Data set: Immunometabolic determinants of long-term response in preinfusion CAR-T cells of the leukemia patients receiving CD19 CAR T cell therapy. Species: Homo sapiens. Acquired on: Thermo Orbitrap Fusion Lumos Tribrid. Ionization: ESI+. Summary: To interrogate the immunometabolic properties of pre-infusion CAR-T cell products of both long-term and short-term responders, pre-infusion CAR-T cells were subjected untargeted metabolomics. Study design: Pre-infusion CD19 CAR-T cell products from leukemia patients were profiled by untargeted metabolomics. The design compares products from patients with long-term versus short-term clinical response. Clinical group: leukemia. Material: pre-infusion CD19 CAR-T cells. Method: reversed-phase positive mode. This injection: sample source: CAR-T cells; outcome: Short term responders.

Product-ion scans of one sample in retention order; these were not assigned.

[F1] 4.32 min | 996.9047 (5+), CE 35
<MZ>226.119 240.135 244.130 313.188 830.912 975.701 975.901 976.099 992.908 993.111 993.309 993.509 993.710 996.909 1005.451 1036.864 1037.197 1106.907 1107.241 1152.592 1660.812 1661.812</MZ>
<intensity>4 2 2 2 1 1 1 1 2 1 3 2 2 100 1 1 1 1 1 2 2 1</intensity>

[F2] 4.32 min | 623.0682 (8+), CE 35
<MZ>620.818 620.945 621.069 621.195 621.320 621.445 658.948 659.149 659.349 664.547 678.781 678.924 693.217 693.361 696.931 697.073 697.216 697.359 697.503 697.645 697.788 778.889</MZ>
<intensity>11 15 36 22 25 24 13 10 9 11 9 8 10 9 15 38 100 65 43 41 10 9</intensity>

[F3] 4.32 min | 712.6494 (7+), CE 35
<MZ>226.119 658.949 659.149 659.349 664.547 664.748 664.948 709.507 709.650 709.793 709.936 710.080 712.650 778.394 813.084 813.251 813.417 813.585 813.752 830.911 831.409 831.911</MZ>
<intensity>7 11 12 11 10 13 11 9 17 17 19 12 100 8 15 26 27 26 18 19 17 10</intensity>

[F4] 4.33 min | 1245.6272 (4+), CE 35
<MZ>213.088 226.120 240.135 244.130 619.309 1106.913 1107.248 1219.627 1229.391 1229.643 1229.895 1241.138 1241.387 1241.637 1242.135 1245.640 1368.716 1515.463 1536.464 1536.798 1660.822 1661.822</MZ>
<intensity>1 3 1 2 1 1 1 1 1 2 1 1 2 2 1 100 1 1 1 2 2 2</intensity>

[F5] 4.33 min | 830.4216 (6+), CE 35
<MZ>178.286 183.150 226.119 240.135 244.130 313.188 773.643 777.898 778.393 813.248 823.932 827.592 827.755 828.086 828.424 830.431 922.272 935.975 936.476 936.978 956.485 1005.453</MZ>
<intensity>93 33 89 58 43 34 37 39 48 38 37 37 35 72 33 100 33 28 52 33 29 30</intensity>

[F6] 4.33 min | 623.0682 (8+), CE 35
<MZ>178.282 620.818 620.943 621.068 621.193 621.319 623.069 658.947 659.148 664.547 670.633 678.780 693.502 694.641 696.929 697.072 697.215 697.358 697.501 697.644 697.787 778.386</MZ>
<intensity>16 10 21 43 21 14 8 12 11 12 14 12 11 12 11 32 100 34 35 20 10 11</intensity>

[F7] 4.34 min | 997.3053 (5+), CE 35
<MZ>226.119 240.135 244.130 355.162 936.486 975.703 975.899 976.102 984.117 984.516 993.109 993.306 993.507 994.105 997.310 1005.455 1006.449 1031.520 1037.200 1106.911 1152.849 1661.821</MZ>
<intensity>7 4 3 2 2 3 2 3 2 3 3 3 5 2 100 2 2 2 2 3 2 2</intensity>

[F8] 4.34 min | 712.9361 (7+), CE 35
<MZ>659.147 659.348 664.747 664.948 665.147 697.213 709.649 709.793 709.934 710.078 710.220 712.936 778.147 778.393 813.250 813.416 813.584 813.750 813.918 830.914 831.409 831.910</MZ>
<intensity>39 36 48 40 26 23 24 59 57 36 23 100 27 24 73 93 83 71 32 41 56 29</intensity>

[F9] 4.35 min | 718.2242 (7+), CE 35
<MZ>178.282 226.119 585.253 666.951 667.152 672.552 672.751 672.952 673.151 715.364 715.507 715.651 715.793 718.225 819.753 819.920 820.086 820.253 820.421 830.907 831.409 831.908</MZ>
<intensity>10 5 4 4 9 4 9 5 4 4 5 10 7 100 5 12 10 10 6 12 9 4</intensity>

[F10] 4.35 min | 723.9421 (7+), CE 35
<MZ>713.794 713.935 714.080 714.223 715.649 715.793 715.937 723.943 826.928 830.908 832.420 832.591 832.757 832.925 833.093 834.423 834.591 834.758 834.924 835.091 835.260 835.426</MZ>
<intensity>13 13 21 15 13 14 20 66 15 14 14 21 14 25 18 17 64 64 100 64 39 17</intensity>

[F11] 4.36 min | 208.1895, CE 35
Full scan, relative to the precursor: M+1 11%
<MZ>56.965 71.060 84.960 102.970 110.142 121.084 125.986 138.136 143.997 156.975 174.985 184.970 208.190</MZ>
<intensity>1 100 17 3 3 4 3 3 2 2 4 6 5</intensity>

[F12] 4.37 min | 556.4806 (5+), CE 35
<MZ>178.279 178.291 199.180 553.077 556.481 621.347 621.848 630.315 638.557 638.807 639.057 658.836 662.774 663.276 663.777 667.078 667.326 670.881 671.382 671.882 719.316 887.426</MZ>
<intensity>13 12 21 19 100 52 36 11 14 12 11 12 74 46 12 12 11 60 41 12 17 11</intensity>

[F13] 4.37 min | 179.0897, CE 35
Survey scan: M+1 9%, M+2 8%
<MZ>67.054 68.943 73.028 79.054 91.054 92.058 95.049 104.058 105.070 106.073 109.969 116.058 118.061 119.086 121.084 131.069 133.084 137.082 151.095 161.097 161.132 179.090</MZ>
<intensity>1 1 2 2 1 5 1 4 2 12 1 5 8 1 6 30 100 2 2 1 2 8</intensity>

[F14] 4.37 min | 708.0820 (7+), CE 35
<MZ>178.283 226.119 244.130 569.258 708.088 773.316 774.020 774.221 774.422 788.228 788.428 788.629 788.829 810.844 811.045 811.246 848.455 887.966 888.467 888.968 902.359 1105.553</MZ>
<intensity>6 8 7 9 100 6 10 9 12 14 19 15 8 8 7 8 6 22 20 12 15 7</intensity>

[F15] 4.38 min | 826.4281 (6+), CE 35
<MZ>178.280 226.119 244.130 569.258 719.406 823.929 826.430 887.965 888.467 888.969 902.359 920.081 967.523 967.774 976.511 985.032 985.282 985.534 1013.303 1013.551 1013.804 1105.552</MZ>
<intensity>2 4 2 2 2 2 100 7 8 4 4 3 3 2 2 3 4 3 2 2 2 2</intensity>

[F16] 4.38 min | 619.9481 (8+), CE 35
<MZ>617.698 617.949 619.950 657.356 675.871 676.039 676.373 691.934 692.077 692.220 692.364 692.507 692.649 692.793 706.882 707.049 707.216 788.227 788.427 788.628 887.966 888.466</MZ>
<intensity>16 13 100 11 10 15 11 14 70 83 62 67 22 12 12 16 14 10 13 12 10 12</intensity>

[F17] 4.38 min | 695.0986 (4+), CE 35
<MZ>173.128 199.180 227.176 242.186 368.120 505.179 614.340 621.347 628.258 638.809 658.332 658.585 658.835 670.881 671.382 691.097 691.348 695.099 851.076 851.409 887.423 1324.541</MZ>
<intensity>3 11 2 2 5 2 2 3 4 4 3 3 4 3 3 5 3 100 4 3 4 3</intensity>

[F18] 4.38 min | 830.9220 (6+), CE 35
<MZ>178.279 178.288 226.119 240.134 244.129 313.187 585.253 773.140 773.643 777.892 778.146 778.392 823.082 823.425 823.591 827.421 827.750 827.919 830.923 913.470 935.976 936.477</MZ>
<intensity>1 5 4 3 2 1 1 2 1 2 1 2 1 2 1 1 2 2 100 1 2 2</intensity>

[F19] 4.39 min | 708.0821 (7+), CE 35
<MZ>226.119 244.130 569.259 706.227 708.087 773.316 774.021 774.221 774.422 788.228 788.427 788.629 810.844 811.044 811.246 848.453 887.966 888.467 888.969 902.359 967.524 1105.552</MZ>
<intensity>9 8 11 7 100 7 11 11 11 16 15 13 8 10 9 7 26 23 9 15 8 8</intensity>

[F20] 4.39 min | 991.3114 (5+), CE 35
<MZ>178.284 226.120 244.130 719.411 887.971 888.472 978.522 978.721 987.521 987.723 987.918 988.117 988.511 991.320 1052.060 1052.561 1105.557 1133.609 1149.605 1149.856 1150.106 1319.690</MZ>
<intensity>7 5 3 2 2 2 2 1 2 2 3 2 2 100 2 1 2 2 2 3 3 1</intensity>

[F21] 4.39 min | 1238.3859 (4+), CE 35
<MZ>178.288 226.119 244.130 1059.885 1222.648 1222.900 1223.149 1223.652 1234.642 1234.897 1238.396 1410.729 1411.231 1474.784 1511.136 1511.473 1511.805 1532.809 1533.139 1538.824 1774.932 1775.936</MZ>
<intensity>17 22 12 9 10 11 14 10 19 16 100 11 9 9 13 11 14 17 15 9 14 12</intensity>

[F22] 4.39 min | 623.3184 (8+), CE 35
<MZ>226.119 620.944 621.068 621.194 621.320 623.321 659.147 659.346 678.779 679.068 693.071 693.217 696.928 697.073 697.216 697.359 697.502 697.646 697.788 773.390 778.388 778.891</MZ>
<intensity>10 27 35 18 28 20 21 10 11 11 15 24 13 100 75 92 100 44 21 11 14 13</intensity>

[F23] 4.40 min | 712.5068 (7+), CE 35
<MZ>226.119 659.147 659.347 664.347 664.545 664.746 664.946 697.215 697.499 709.505 709.648 709.790 709.932 712.507 813.082 813.248 813.416 813.582 813.748 830.907 831.406 831.907</MZ>
<intensity>7 7 7 6 9 13 12 10 6 10 8 14 7 100 8 24 24 13 10 16 14 7</intensity>

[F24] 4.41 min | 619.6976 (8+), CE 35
<MZ>617.572 619.699 657.023 675.870 676.038 691.934 692.077 692.220 692.363 692.506 692.649 692.792 694.643 694.787 706.881 707.048 707.216 774.021 788.227 788.427 887.965 888.466</MZ>
<intensity>18 74 18 19 23 33 100 65 71 80 36 17 29 21 27 16 15 16 15 21 22 17</intensity>

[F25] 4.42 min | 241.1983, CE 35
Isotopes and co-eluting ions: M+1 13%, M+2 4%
<MZ>55.054 56.926 59.031 62.990 75.026 77.042 81.070 93.037 95.086 112.851 115.057 119.052 213.167 241.199</MZ>
<intensity>2 2 3 2 71 2 2 100 2 2 7 2 6 42</intensity>

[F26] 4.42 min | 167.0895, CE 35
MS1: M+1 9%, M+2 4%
<MZ>56.965 79.054 84.960 92.057 94.073 102.970 104.057 108.052 121.084 132.052 167.090</MZ>
<intensity>1 2 15 1 3 2 18 2 100 2 2</intensity>

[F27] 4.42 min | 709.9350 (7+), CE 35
<MZ>226.120 655.750 655.951 656.151 661.149 661.349 661.549 661.750 707.227 707.371 707.514 707.656 707.798 709.944 810.251 810.419 810.585 810.753 810.919 811.087 830.908 831.409</MZ>
<intensity>5 8 8 5 5 8 7 6 7 9 11 8 5 100 5 13 16 17 13 7 12 10</intensity>

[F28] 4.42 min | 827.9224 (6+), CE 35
<MZ>213.087 226.119 240.135 244.130 544.209 769.395 769.644 773.648 773.899 774.149 819.436 825.094 825.260 825.592 827.934 830.904 831.405 831.907 935.975 936.478 993.506 1005.450</MZ>
<intensity>3 5 3 3 2 2 2 3 4 3 2 4 3 3 100 6 5 2 3 3 2 2</intensity>

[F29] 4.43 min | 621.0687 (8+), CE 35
<MZ>618.944 619.069 619.194 619.318 619.444 655.548 655.748 655.949 656.149 661.348 676.495 676.638 690.787 690.931 694.644 694.787 694.930 695.072 695.215 695.358 695.502 778.886</MZ>
<intensity>23 42 30 29 25 9 17 16 11 13 14 9 9 12 17 46 100 69 55 60 11 10</intensity>

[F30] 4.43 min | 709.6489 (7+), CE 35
<MZ>655.548 655.749 655.949 656.149 661.147 661.347 661.548 661.748 707.221 707.366 707.508 707.650 707.794 709.654 773.898 810.417 810.583 810.751 810.918 811.086 830.906 831.407</MZ>
<intensity>19 31 33 24 20 30 32 19 28 35 37 27 24 100 21 43 58 53 42 24 48 40</intensity>

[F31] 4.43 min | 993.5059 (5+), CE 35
<MZ>178.285 213.088 226.120 240.135 244.130 313.188 344.129 544.210 972.505 972.703 989.711 989.911 990.109 990.310 990.518 993.513 1101.577 1148.343 1148.596 1148.847 1149.097 1660.810</MZ>
<intensity>2 2 4 2 2 1 1 2 1 1 1 2 2 2 2 100 1 2 2 1 1 2</intensity>

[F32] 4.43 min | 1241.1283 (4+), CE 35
<MZ>213.087 226.119 240.135 244.130 344.129 544.211 1101.583 1101.917 1236.895 1237.141 1237.392 1237.642 1237.892 1241.144 1465.788 1466.289 1530.799 1531.133 1531.468 1531.801 1660.820 1661.824</MZ>
<intensity>10 19 7 10 6 6 7 5 5 10 9 8 5 100 6 6 12 21 15 7 10 7</intensity>

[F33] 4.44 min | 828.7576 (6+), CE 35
<MZ>178.286 183.149 213.087 226.119 240.135 244.129 344.128 544.208 745.639 773.897 774.150 810.585 820.922 825.091 825.256 825.591 826.436 828.758 830.908 831.411 831.907 936.980</MZ>
<intensity>13 4 9 18 10 6 5 5 5 10 9 8 5 4 8 11 5 100 9 11 7 4</intensity>

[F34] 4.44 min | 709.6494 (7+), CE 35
<MZ>178.285 226.119 655.948 656.149 656.352 661.347 661.547 661.748 661.949 707.363 707.506 707.650 707.792 707.936 810.583 810.751 810.917 811.084 811.250 830.905 831.408 831.909</MZ>
<intensity>40 28 48 42 38 48 56 53 30 34 72 38 49 36 53 96 100 98 53 43 60 43</intensity>

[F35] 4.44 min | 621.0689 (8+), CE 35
<MZ>618.817 618.943 619.068 619.194 619.318 619.443 655.748 655.949 661.146 661.346 661.548 676.495 676.638 690.787 690.930 694.642 694.787 694.930 695.072 695.216 695.359 695.503</MZ>
<intensity>11 14 52 20 23 14 18 13 9 13 10 17 9 9 19 21 33 100 34 36 21 10</intensity>

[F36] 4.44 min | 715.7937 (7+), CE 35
<MZ>226.119 663.754 663.955 664.155 669.754 669.953 713.082 713.226 713.369 713.511 713.654 715.799 784.407 817.087 817.256 817.422 817.590 817.755 817.923 830.909 831.410 831.913</MZ>
<intensity>5 4 7 6 6 5 5 7 10 9 7 100 5 5 7 10 11 9 5 12 8 4</intensity>

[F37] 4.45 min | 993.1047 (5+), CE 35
<MZ>178.280 178.292 213.088 226.119 240.135 244.130 313.189 344.130 972.507 984.509 989.708 989.911 990.112 990.312 993.115 1031.534 1101.584 1148.346 1148.599 1148.848 1660.817 1661.810</MZ>
<intensity>7 4 6 11 5 7 4 4 4 4 6 8 9 7 100 4 3 4 9 5 5 4</intensity>

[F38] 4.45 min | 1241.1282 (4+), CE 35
<MZ>213.087 226.119 240.135 244.130 344.128 544.209 1101.241 1101.574 1236.627 1236.880 1237.132 1237.379 1241.133 1465.272 1465.774 1525.118 1530.448 1530.785 1531.121 1531.453 1660.806 1661.809</MZ>
<intensity>4 9 3 5 3 3 3 4 3 5 3 4 100 3 3 3 3 10 9 4 5 3</intensity>

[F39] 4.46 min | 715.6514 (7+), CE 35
<MZ>178.286 226.119 663.954 664.154 669.351 669.553 669.755 700.792 713.082 713.225 713.367 713.511 713.656 715.655 817.086 817.254 817.422 817.589 817.755 817.923 830.908 831.409</MZ>
<intensity>7 7 7 12 10 9 8 8 7 15 12 7 6 100 10 12 16 23 12 10 14 13</intensity>

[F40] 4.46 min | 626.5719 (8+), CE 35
<MZ>178.287 624.071 624.197 624.321 624.447 624.572 626.572 643.730 664.154 664.355 674.208 682.499 696.932 698.215 700.501 700.646 700.789 700.933 701.076 701.219 701.361 778.385</MZ>
<intensity>31 44 64 50 35 30 26 13 11 14 11 11 13 14 18 75 86 100 72 74 19 10</intensity>

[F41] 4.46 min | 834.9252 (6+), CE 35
<MZ>178.280 178.290 183.149 213.087 226.119 240.135 244.130 755.890 784.153 784.404 827.921 830.427 830.594 830.910 831.410 831.917 832.091 832.428 834.928 936.478 964.489 1005.451</MZ>
<intensity>4 2 2 3 4 2 2 2 3 2 2 2 2 2 3 3 4 3 100 2 2 2</intensity>

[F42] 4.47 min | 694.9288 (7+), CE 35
<MZ>226.119 639.334 655.748 655.948 656.149 661.144 661.347 661.546 661.748 690.784 690.929 691.073 691.216 692.357 692.492 692.641 692.786 694.928 773.898 778.382 778.886 779.387</MZ>
<intensity>7 6 12 16 11 8 13 13 13 9 26 22 11 8 6 16 7 100 7 17 12 8</intensity>

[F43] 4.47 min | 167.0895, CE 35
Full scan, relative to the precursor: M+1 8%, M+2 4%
<MZ>56.965 79.054 84.960 92.058 94.073 95.049 102.970 104.058 108.053 121.084 132.053 167.090</MZ>
<intensity>2 2 20 1 3 1 3 19 2 100 3 2</intensity>

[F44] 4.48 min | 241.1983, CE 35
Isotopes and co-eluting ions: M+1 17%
<MZ>55.054 59.031 75.026 77.042 93.037 97.083 115.057 116.053 119.053 137.059 176.040 176.122 194.051 195.054 196.067 213.167 223.049 241.199</MZ>
<intensity>1 2 56 3 100 1 6 3 2 2 2 2 2 2 2 3 9 36</intensity>

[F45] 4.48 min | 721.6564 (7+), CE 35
<MZ>178.283 570.081 711.509 711.649 711.792 711.934 713.509 713.793 721.656 824.257 824.425 829.926 830.091 830.258 830.424 830.909 831.756 831.921 832.090 832.258 832.423 832.590</MZ>
<intensity>30 21 13 19 15 19 16 13 100 17 18 19 21 17 19 30 15 63 70 71 58 31</intensity>

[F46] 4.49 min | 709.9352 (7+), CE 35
<MZ>226.119 655.748 655.949 656.150 661.148 661.348 661.548 661.748 707.221 707.364 707.507 707.650 707.793 709.936 774.149 810.416 810.583 810.752 810.919 811.085 830.907 831.409</MZ>
<intensity>5 10 10 6 7 10 12 6 7 10 11 8 7 100 6 14 12 16 12 10 11 12</intensity>

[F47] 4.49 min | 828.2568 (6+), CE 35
<MZ>183.149 213.087 226.119 240.135 244.130 344.129 773.900 774.148 819.685 820.587 822.409 825.422 825.588 826.184 826.684 828.259 830.908 831.406 916.378 936.483 950.818 993.504</MZ>
<intensity>2 2 4 2 2 2 3 2 2 2 2 3 2 2 2 100 4 3 2 2 2 2</intensity>

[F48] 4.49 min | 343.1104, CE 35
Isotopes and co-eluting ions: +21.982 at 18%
<MZ>144.024 146.039 164.050 173.022 191.033 209.043 227.054 232.059 325.101 343.111</MZ>
<intensity>2 26 12 12 58 100 18 1 3 38</intensity>

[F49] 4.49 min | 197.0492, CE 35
<MZ>55.054 57.034 62.982 71.049 79.054 81.070 85.028 93.070 95.086 99.044 109.065 113.082 119.086 134.046 148.193 161.132 176.868 176.877 179.039 188.881 197.049</MZ>
<intensity>3 3 4 3 3 6 3 3 6 7 2 3 2 3 2 3 2 2 6 2 100</intensity>

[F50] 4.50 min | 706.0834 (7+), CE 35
<MZ>226.119 244.130 569.258 706.089 757.320 773.316 774.019 774.219 774.421 784.825 785.026 788.026 788.227 788.427 788.628 788.829 886.363 887.366 887.964 888.466 888.968 1105.550</MZ>
<intensity>3 2 5 100 2 3 3 4 4 2 2 2 7 7 5 3 7 3 7 7 4 2</intensity>

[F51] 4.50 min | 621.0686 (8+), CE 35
<MZ>178.286 585.253 618.942 619.068 619.193 619.316 619.444 655.748 655.948 656.147 661.147 661.347 676.496 690.930 692.784 694.643 694.786 694.929 695.072 695.216 695.358 695.502</MZ>
<intensity>22 12 24 66 48 25 36 17 14 14 15 12 21 21 11 16 61 100 78 44 57 15</intensity>

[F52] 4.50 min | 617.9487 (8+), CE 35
<MZ>569.258 617.950 657.024 657.191 657.358 657.525 675.871 676.038 676.205 689.649 689.791 689.935 690.078 690.221 706.882 707.049 707.216 707.383 788.226 788.427 887.964 888.465</MZ>
<intensity>20 100 14 13 10 8 10 12 10 9 25 31 29 32 16 18 11 9 8 10 9 9</intensity>

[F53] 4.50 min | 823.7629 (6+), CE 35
<MZ>213.087 226.119 244.130 569.259 773.316 820.763 820.932 823.766 886.365 887.368 887.966 888.467 888.969 916.883 967.275 967.523 967.776 985.032 985.283 985.534 985.785 1105.552</MZ>
<intensity>2 4 3 2 2 3 3 100 5 2 8 8 4 2 3 3 2 3 4 4 2 2</intensity>

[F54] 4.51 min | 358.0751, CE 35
<MZ>132.005 159.996 161.004 162.012 176.999 179.014 207.037 208.012 217.017 219.032 224.008 225.015 230.052 232.068 235.059 242.018 248.062 250.078 282.068 295.072 313.082 358.075</MZ>
<intensity>22 9 96 16 16 58 18 11 26 15 46 15 23 15 11 12 69 23 31 47 100 27</intensity>

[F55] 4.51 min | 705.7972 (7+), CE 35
<MZ>226.119 530.193 569.259 703.798 705.801 721.735 773.316 774.020 774.221 774.421 788.026 788.227 788.428 788.628 788.829 810.844 886.364 887.368 887.965 888.467 888.968 1105.551</MZ>
<intensity>8 6 17 7 100 7 9 16 14 9 6 18 23 19 8 8 25 11 29 23 10 7</intensity>

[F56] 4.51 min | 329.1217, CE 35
<MZ>88.066 98.984 117.064 148.045 166.056 168.072 174.992 176.990 179.060 195.054 195.063 203.114 213.065 219.109 221.125 237.120 239.136 248.108 266.118 284.129 311.112 329.123</MZ>
<intensity>3 36 2 2 5 6 4 2 5 12 5 4 7 5 21 4 55 13 100 66 6 30</intensity>

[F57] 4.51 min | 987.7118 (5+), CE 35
<MZ>213.087 226.119 244.130 530.193 719.408 887.966 976.507 977.507 984.514 984.715 984.915 985.116 985.314 987.718 1052.555 1105.554 1141.348 1145.600 1145.851 1146.101 1146.351 1146.602</MZ>
<intensity>13 30 19 9 8 8 9 7 10 12 7 9 8 100 8 11 8 25 33 30 23 11</intensity>

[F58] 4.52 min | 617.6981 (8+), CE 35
<MZ>569.257 617.698 657.022 657.190 675.870 676.037 676.205 689.647 689.791 689.934 690.077 690.220 706.881 707.048 707.215 707.382 764.233 774.019 774.219 788.225 788.426 888.464</MZ>
<intensity>55 41 29 28 24 37 19 36 60 100 46 62 31 50 30 19 27 21 22 27 37 19</intensity>

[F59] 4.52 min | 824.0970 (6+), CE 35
<MZ>213.087 226.119 244.129 569.258 820.425 820.762 821.099 824.098 886.363 887.366 887.964 888.465 888.968 917.280 967.271 967.774 985.032 985.282 985.781 1013.551 1105.548 1106.556</MZ>
<intensity>4 10 6 4 4 4 4 100 8 5 13 15 8 5 6 5 4 9 5 4 4 4</intensity>

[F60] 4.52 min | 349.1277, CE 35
<MZ>72.071 117.064 170.067 188.030 195.054 197.049 215.060 221.125 239.135 241.131 248.107 259.094 266.118 268.114 284.129 286.077 293.101 295.096 304.087 311.111 329.122 331.117</MZ>
<intensity>2 1 8 2 3 100 23 2 5 2 2 2 21 3 10 4 5 2 2 4 26 3</intensity>

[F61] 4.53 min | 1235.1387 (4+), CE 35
<MZ>213.086 226.118 244.129 1230.379 1230.627 1230.877 1231.134 1235.132 1403.720 1412.742 1413.080 1413.411 1456.756 1521.441 1527.113 1527.447 1527.783 1528.116 1528.454 1774.901 1775.903 1776.904</MZ>
<intensity>1 5 3 2 2 1 1 100 1 1 2 1 1 1 4 7 7 5 2 2 2 1</intensity>

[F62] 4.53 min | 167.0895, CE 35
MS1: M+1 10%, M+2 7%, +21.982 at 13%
<MZ>56.965 79.054 84.960 92.057 94.073 102.970 104.058 108.052 121.084 132.052 151.024 167.090</MZ>
<intensity>1 3 12 1 4 2 21 2 100 2 2 2</intensity>

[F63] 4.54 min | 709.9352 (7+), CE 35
<MZ>178.286 226.119 655.547 655.747 655.949 661.146 661.347 661.548 661.749 707.219 707.363 707.507 707.650 709.935 810.248 810.416 810.582 810.751 810.917 811.083 830.905 831.407</MZ>
<intensity>10 6 6 7 7 7 15 14 7 9 6 16 9 100 7 15 11 12 16 10 11 12</intensity>
